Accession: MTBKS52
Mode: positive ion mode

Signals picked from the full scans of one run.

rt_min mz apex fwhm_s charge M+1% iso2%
1.59 141.965 3.9e1 13 - - -
1.59 113.966 2.4e1 12 - - -
1.61 114.970 8.9e0 5 - - -
1.62 397.038 1.3e1 4 - - -
1.62 116.070 5.1e0 6 - - -
1.63 130.052 6.5e1 17 - - -
1.63 153.052 8.0e0 5 - - -
1.63 111.040 6.1e0 4 - - -
1.64 241.154 1.3e1 3 - - -
1.65 182.087 6.7e1 6 - - -
1.65 127.042 1.9e1 3 - - -
1.65 365.103 1.5e1 4 - - -
1.65 112.963 1.4e1 4 - - -
1.65 172.053 1.0e1 5 - - -
1.66 128.952 2.5e1 4 - - -
1.66 139.021 1.5e1 5 - - -
1.66 147.042 1.5e1 4 - - -
1.66 117.947 5.1e0 4 - - -
1.67 124.047 2.2e1 7 - - -
1.68 415.064 9.1e0 3 - - -
1.68 202.965 6.5e0 4 - - -
1.69 145.049 1.0e1 7 - - -
1.69 115.968 6.1e0 5 - - -
1.69 155.004 6.1e0 4 - - -
1.70 382.091 1.4e1 7 - - -
1.72 141.959 4.5e1 10 - - -
1.72 124.054 3.1e1 3 - - -
1.72 275.992 2.0e1 4 - - -
1.73 127.039 1.8e1 3 - - -
1.73 143.042 1.0e1 6 - - -
1.73 113.029 9.1e0 4 - - -
1.73 111.010 7.1e0 5 - - -
1.73 115.960 6.1e0 4 - - -
1.76 113.050 4.7e0 4 - - -
1.77 117.936 9.1e0 4 - - -
1.78 158.966 5.5e1 6 - - -
1.78 104.112 1.7e1 6 - - -
1.78 141.963 5.0e1 6 - - -
1.78 124.042 2.2e1 5 - - -
1.78 155.008 4.1e0 4 - - -
1.79 158.969 5.0e1 5 - - -
1.80 385.089 5.6e1 3 - - -
1.80 338.106 1.8e1 3 - - -
1.81 644.152 8.5e1 3 - - -
1.81 148.060 2.4e1 6 - - -
1.81 279.069 1.4e1 3 - - -
1.82 157.022 1.2e1 4 - - -
1.82 143.961 1.0e1 3 - - -
1.82 411.138 8.1e0 3 - - -
1.84 113.036 8.5e1 5 - - -
1.84 382.000 6.1e0 7 - - -
1.84 115.040 1.0e1 6 - - -
1.84 145.016 7.2e0 5 - - -
1.85 229.155 1.1e2 5 - - -
1.85 594.183 1.1e1 4 - - -
1.86 147.051 7.7e1 4 - - -
1.86 119.053 5.5e1 5 - - -
1.87 183.090 8.4e1 4 - - -
1.88 408.000 8.8e1 5 - - -
1.88 538.124 7.7e1 4 1 19 -
1.88 166.065 5.8e1 2 - - -
1.88 486.120 3.4e1 3 - - -
1.88 137.075 2.9e1 3 - - -
1.88 219.134 2.8e1 2 - - -
1.88 379.092 5.1e0 5 - - -
1.89 346.062 1.0e2 4 - - -
1.89 163.104 1.0e1 5 - - -
1.89 241.160 9.4e1 6 - - -
1.89 114.067 1.3e1 3 - - -
1.90 322.580 1.3e1 4 - - -
1.90 111.020 1.2e1 4 - - -
1.91 189.132 2.9e1 3 - - -
1.91 213.122 1.5e1 3 - - -
1.92 141.013 1.2e1 3 - - -
1.92 325.114 1.0e1 4 - - -
1.93 121.065 2.5e1 5 - - -
1.93 169.009 1.6e1 3 - - -
1.93 145.945 7.1e0 4 - - -
1.94 193.931 8.1e0 5 - - -
1.95 121.072 2.4e1 6 - - -
1.96 420.012 3.0e0 3 - - -
1.97 145.055 6.1e0 5 - - -
1.98 229.159 6.6e1 5 - - -
1.99 130.971 3.4e1 4 - - -
1.99 145.931 6.1e0 5 - - -
2.01 147.044 9.0e0 3 - - -
2.02 129.055 1.2e1 3 - - -
2.02 307.613 4.1e0 5 - - -
2.03 133.109 6.4e1 2 - - -
2.03 258.154 3.3e1 5 - - -
2.06 143.127 1.2e1 4 - - -
2.07 210.931 3.0e0 5 - - -
2.08 114.975 1.5e1 5 - - -
2.09 241.158 4.7e1 4 - - -
2.09 128.956 3.8e1 7 - - -
2.09 165.058 7.1e0 4 - - -
2.10 102.087 7.1e0 6 - - -
2.10 149.952 6.4e0 3 - - -
2.10 396.048 6.1e0 4 - - -
2.10 423.078 6.1e0 7 - - -
2.11 139.045 5.1e0 4 - - -
2.12 149.038 6.1e0 8 - - -
2.13 102.083 6.1e0 3 - - -
2.13 193.926 5.6e0 6 - - -
2.16 141.963 4.4e1 3 - - -
2.16 126.962 6.1e0 4 - - -
2.16 261.150 1.0e2 3 - - -
2.16 143.965 1.2e1 3 - - -
2.17 114.068 2.0e1 4 - - -
2.17 145.051 1.3e1 6 - - -
2.17 148.070 9.4e0 5 - - -
2.18 111.984 8.1e0 5 - - -
2.19 128.956 3.8e1 4 - - -
2.19 115.963 1.0e1 8 - - -
2.19 145.948 7.1e0 3 - - -
2.19 204.081 5.1e0 5 - - -
2.23 262.008 6.9e0 2 - - -
2.25 160.078 6.5e1 4 - - -
2.25 296.131 3.6e1 4 - - -
2.25 291.090 2.1e1 3 - - -
2.25 137.061 1.1e1 3 - - -
2.25 490.220 6.1e0 5 - - -
2.26 141.957 4.4e1 4 - - -
2.27 111.031 1.3e1 7 - - -
2.28 303.135 2.4e1 4 - - -
2.29 130.969 4.6e1 11 - - -
2.29 109.029 1.4e1 5 - - -
2.31 147.069 1.1e1 3 - - -
2.31 175.118 4.1e0 4 - - -
2.33 283.129 5.1e1 5 - - -
2.33 111.019 2.2e1 6 - - -
2.33 361.213 7.8e0 4 - - -
2.33 157.032 4.1e0 6 - - -
2.36 141.960 5.1e1 14 - - -
2.37 139.036 2.5e1 4 - - -
2.38 313.079 5.1e0 5 - - -
2.38 130.967 4.6e1 9 - - -
2.40 158.965 8.0e1 12 - - -
2.40 250.097 2.5e1 2 - - -
2.40 115.959 7.1e0 4 - - -
2.41 121.089 2.6e1 5 - - -
2.43 145.932 1.0e1 5 - - -
2.43 143.954 6.1e0 6 - - -
2.44 432.223 1.3e1 4 - - -
2.44 102.090 8.1e0 6 - - -
2.44 247.131 6.1e1 3 - - -
2.45 318.196 1.3e1 5 - - -
2.49 114.074 1.6e1 9 - - -
2.49 158.968 7.4e1 3 - - -
2.50 201.009 6.1e0 4 - - -
2.51 130.968 3.8e1 5 - - -
2.51 350.131 8.1e0 5 - - -
2.52 103.052 2.5e1 4 - - -
2.52 438.211 7.0e0 3 - - -
2.53 107.053 1.7e1 3 - - -
2.53 167.652 5.1e0 3 - - -
2.53 111.962 4.1e0 4 - - -
2.54 128.958 3.9e1 5 - - -
2.54 149.061 3.5e1 3 - - -
2.55 111.995 6.1e0 3 - - -
2.55 115.965 7.7e0 5 - - -
2.55 171.160 6.1e0 4 - - -
2.56 219.142 1.8e1 5 - - -
2.57 179.062 4.1e1 2 - - -
2.59 158.967 7.6e1 10 - - -
2.59 344.089 4.0e1 2 - - -
2.59 143.972 8.1e0 5 - - -
2.59 157.035 5.1e0 4 - - -
2.60 102.087 6.1e0 4 - - -
2.60 128.955 4.8e1 17 - - -
2.60 115.959 6.3e0 3 - - -
2.62 113.966 5.3e1 48 - - -
2.62 384.009 2.3e1 4 - - -
2.62 114.972 1.4e1 6 - - -
2.62 182.966 9.1e0 6 - - -
2.64 369.995 5.0e1 5 - - -
2.64 163.096 7.1e0 5 - - -
2.66 382.177 4.3e1 4 - - -
2.66 217.105 3.3e1 4 - - -
2.66 514.143 3.6e0 5 - - -
2.68 111.969 4.1e0 4 - - -
2.69 154.998 1.7e1 6 - - -
2.70 112.975 5.1e0 5 - - -
2.71 422.158 6.0e1 6 1 19 -
2.71 182.979 7.1e0 5 - - -
2.73 140.994 5.1e0 4 - - -
2.74 130.970 4.9e1 9 - - -
2.74 141.962 3.7e1 5 - - -
2.76 103.036 6.3e0 3 - - -
2.77 158.084 2.4e1 4 - - -
2.77 115.961 7.8e0 6 - - -
2.81 130.967 4.0e1 5 - - -
2.81 111.517 4.1e0 5 - - -
2.82 112.025 7.1e0 6 - - -
2.82 154.965 4.1e0 4 - - -
2.84 159.036 4.8e1 3 - - -
2.84 231.971 2.5e1 2 - - -
2.84 254.088 2.4e1 4 - - -
2.84 102.083 4.5e0 4 - - -
2.86 145.048 7.1e0 6 - - -
2.86 100.506 7.1e0 3 - - -
2.88 110.021 4.1e0 5 - - -
2.88 361.210 1.7e1 3 - - -
2.89 141.962 4.3e1 6 - - -
2.90 186.955 2.4e1 9 - - -
2.93 114.973 1.5e1 5 - - -
2.93 159.971 8.3e0 4 - - -
2.93 130.055 6.1e0 5 - - -
2.93 203.136 5.1e0 5 - - -
2.94 417.236 1.9e1 4 - - -
2.94 114.080 1.1e1 5 - - -
2.96 111.022 2.7e1 10 - - -
2.96 145.938 1.4e1 4 - - -
2.98 112.958 1.1e1 9 - - -
2.99 158.965 8.5e1 31 - - -
2.99 111.528 3.0e0 4 - - -
3.01 139.020 1.1e1 5 - - -
3.02 447.266 6.1e0 6 - - -
3.02 300.114 5.9e0 4 - - -
3.03 261.124 1.8e1 2 - - -
3.03 314.208 5.1e0 4 - - -
3.03 561.273 5.1e0 4 - - -
3.04 117.949 8.1e0 4 - - -
3.04 102.090 5.1e0 5 - - -
3.04 127.049 5.1e0 4 - - -
3.04 431.241 1.4e1 6 - - -
3.05 129.055 8.1e0 4 - - -
3.06 111.984 1.4e1 4 - - -
3.06 182.087 6.0e0 4 - - -
3.07 320.140 4.8e0 5 - - -
3.08 116.071 1.6e1 7 - - -
3.09 229.158 1.1e2 4 - - -
3.09 130.970 5.0e1 5 - - -
3.09 139.024 1.1e1 4 - - -
3.09 137.981 5.1e0 5 - - -
3.09 229.161 1.1e2 7 - - -
3.10 128.953 4.6e1 9 - - -
3.13 145.929 9.1e0 4 - - -
3.13 339.093 6.1e0 4 - - -
3.13 145.958 6.1e0 5 - - -
3.14 241.886 7.4e0 4 - - -
3.14 143.117 7.1e0 3 - - -
3.15 141.960 3.7e1 9 - - -
3.15 557.201 9.1e0 4 - - -
3.15 457.159 5.1e0 4 - - -
3.16 186.962 3.1e1 7 - - -
3.17 184.989 6.1e0 5 - - -
3.18 146.063 4.8e1 5 - - -
3.18 453.189 5.1e0 5 - - -
3.19 141.966 4.1e1 12 - - -
3.19 192.070 2.8e1 2 - - -
3.20 481.215 6.1e0 5 - - -
3.20 130.967 4.8e1 8 - - -
3.21 308.170 4.1e1 4 - - -
3.21 427.067 3.1e1 3 - - -
3.22 412.094 1.5e1 2 - - -
3.22 182.976 1.4e1 5 - - -
3.22 116.072 4.3e0 3 - - -
3.24 302.124 1.9e1 4 - - -
3.24 356.162 4.1e0 5 - - -
3.26 157.998 6.1e0 4 - - -
3.27 171.149 5.1e0 5 - - -
3.27 126.969 4.1e0 4 - - -
3.28 359.233 1.0e2 2 - - -
3.28 259.116 1.8e1 3 - - -
3.28 112.017 1.0e1 2 - - -
3.28 110.020 7.1e0 5 - - -
3.28 115.977 5.4e0 4 - - -
3.29 277.124 5.8e1 4 - - -
3.30 556.104 3.0e0 4 - - -
3.31 222.112 7.1e0 3 - - -
3.31 113.969 5.5e1 7 - - -
3.34 158.966 9.5e1 16 - - -
3.34 130.971 5.1e1 13 - - -
3.34 345.222 1.7e1 4 - - -
3.35 130.966 4.3e1 6 - - -
3.35 558.285 1.1e1 3 - - -
3.36 116.073 7.1e0 9 - - -
3.37 128.955 5.4e1 16 - - -
3.37 916.233 4.6e1 3 - - -
3.37 190.056 9.2e1 3 - - -
3.37 101.049 6.1e0 4 - - -
3.38 259.120 2.6e1 5 - - -
3.38 552.285 1.9e1 4 - - -
3.39 114.969 1.2e1 3 - - -
3.39 115.975 8.1e0 3 - - -
3.41 111.021 3.2e1 6 - - -
3.42 113.967 5.8e1 27 - - -
3.42 102.093 9.8e0 5 - - -
3.42 147.048 5.8e1 5 - - -
3.42 395.145 3.9e1 3 - - -
3.42 111.521 3.1e0 6 - - -
3.43 171.993 9.1e0 7 - - -
3.43 260.124 6.1e0 5 - - -
3.46 114.078 1.1e1 4 - - -
3.46 637.306 5.1e0 5 - - -
3.48 473.261 1.6e1 3 - - -
3.48 115.967 1.6e1 3 - - -
3.48 417.263 1.3e1 4 - - -
3.48 111.983 1.1e1 6 - - -
3.48 100.507 1.0e1 9 - - -
3.51 159.968 1.1e1 7 - - -
3.51 110.015 8.1e0 4 - - -
3.52 259.113 4.5e1 6 - - -
3.52 371.155 2.7e1 4 - - -
3.52 437.167 1.3e1 5 - - -
3.54 744.209 1.7e1 3 - - -
3.55 436.171 1.0e2 4 - - -
3.55 114.072 9.6e0 4 - - -
3.55 458.136 9.1e0 6 - - -
3.55 115.961 7.2e0 10 - - -
3.57 295.124 3.1e1 4 - - -
3.57 169.983 1.2e1 7 - - -
3.58 147.047 1.5e1 3 - - -
3.59 608.105 8.5e1 3 - - -
3.59 111.019 2.4e1 3 - - -
3.59 171.988 8.1e0 4 - - -
3.60 579.136 1.1e2 4 - - -
3.60 683.083 2.6e1 3 - - -
3.60 1089.205 1.4e1 3 - - -
3.62 693.075 5.8e1 4 - - -
3.62 114.080 1.2e1 6 - - -
3.63 693.089 8.7e1 5 - - -
3.63 130.970 5.2e1 7 - - -
3.66 520.036 2.9e1 4 - - -
3.68 114.073 1.6e1 2 - - -
3.68 359.226 1.6e1 3 - - -
3.69 145.950 8.1e0 7 - - -
3.70 437.203 8.2e1 2 - - -
3.71 128.955 5.2e1 21 - - -
3.71 743.198 4.4e1 4 - - -
3.71 407.172 3.7e1 3 - - -
3.71 115.971 1.3e1 4 - - -
3.72 565.127 1.1e1 5 - - -
3.73 727.196 2.3e1 3 - - -
3.74 130.968 4.8e1 9 - - -
3.75 158.967 9.6e1 14 - - -
3.75 111.021 2.7e1 13 - - -
3.78 433.109 4.3e1 3 - - -
3.78 451.130 3.7e1 3 - - -
3.79 112.958 1.0e1 7 - - -
3.80 1162.289 1.0e2 2 - - -
3.80 609.083 1.7e1 3 - - -
3.80 318.029 1.7e1 3 - - -
3.81 680.067 6.6e1 3 - - -
3.81 259.113 1.8e1 4 - - -
3.82 567.141 5.1e0 4 - - -
3.84 597.143 4.7e1 5 - - -
3.85 409.190 8.6e1 5 - - -
3.86 114.070 9.8e0 5 - - -
3.86 579.138 1.1e2 3 - - -
3.86 225.145 2.1e1 3 - - -
3.88 593.136 3.2e1 3 - - -
3.90 544.049 1.0e1 6 - - -
3.92 723.094 9.5e1 3 - - -
3.92 459.259 6.1e0 4 - - -
3.92 233.089 7.8e1 3 - - -
3.92 673.061 1.4e1 4 - - -
3.94 351.156 2.4e1 3 - - -
3.94 463.089 1.3e1 4 - - -
3.95 431.240 1.5e1 4 - - -
3.96 112.009 1.5e1 2 - - -
3.98 130.969 5.2e1 8 - - -
3.98 141.959 3.4e1 4 - - -
3.99 155.002 8.4e0 6 - - -
4.00 353.081 1.4e1 5 - - -
4.00 147.049 1.3e1 4 - - -
4.00 182.984 9.0e0 3 - - -
4.01 169.983 1.6e1 3 - - -
4.01 579.160 7.1e0 5 - - -
4.02 158.965 8.7e1 6 - - -
4.03 127.077 4.9e1 2 - - -
4.04 272.114 5.2e1 4 - - -
4.05 619.083 4.3e1 3 - - -
4.05 141.966 3.6e1 8 - - -
4.05 139.029 7.2e0 6 - - -
4.06 957.141 7.5e1 3 - - -
4.06 597.145 2.5e1 4 - - -
4.07 641.303 5.1e0 5 - - -
4.08 733.060 4.6e1 3 - - -
4.08 434.017 1.0e2 3 - - -
4.08 1180.183 1.1e1 3 - - -
4.10 840.088 6.2e1 2 - - -
4.12 113.967 3.5e1 6 - - -
4.13 130.974 4.5e1 4 - - -
4.14 139.024 1.0e1 10 - - -
4.15 1183.237 9.9e1 2 - - -
4.15 1130.319 8.7e1 3 - - -
4.15 618.066 8.6e1 3 - - -
4.16 592.102 5.7e1 4 - - -
4.16 603.121 4.6e1 4 - - -
4.17 664.074 5.9e1 4 - - -
4.17 700.349 9.6e0 4 - - -
4.19 159.108 5.7e1 2 - - -
4.19 154.990 1.0e1 3 - - -
4.20 611.164 7.7e1 6 - - -
4.20 177.059 3.8e1 3 - - -
4.21 597.186 5.1e1 4 - - -
4.22 237.195 7.2e1 4 - - -
4.22 141.964 4.1e1 5 - - -
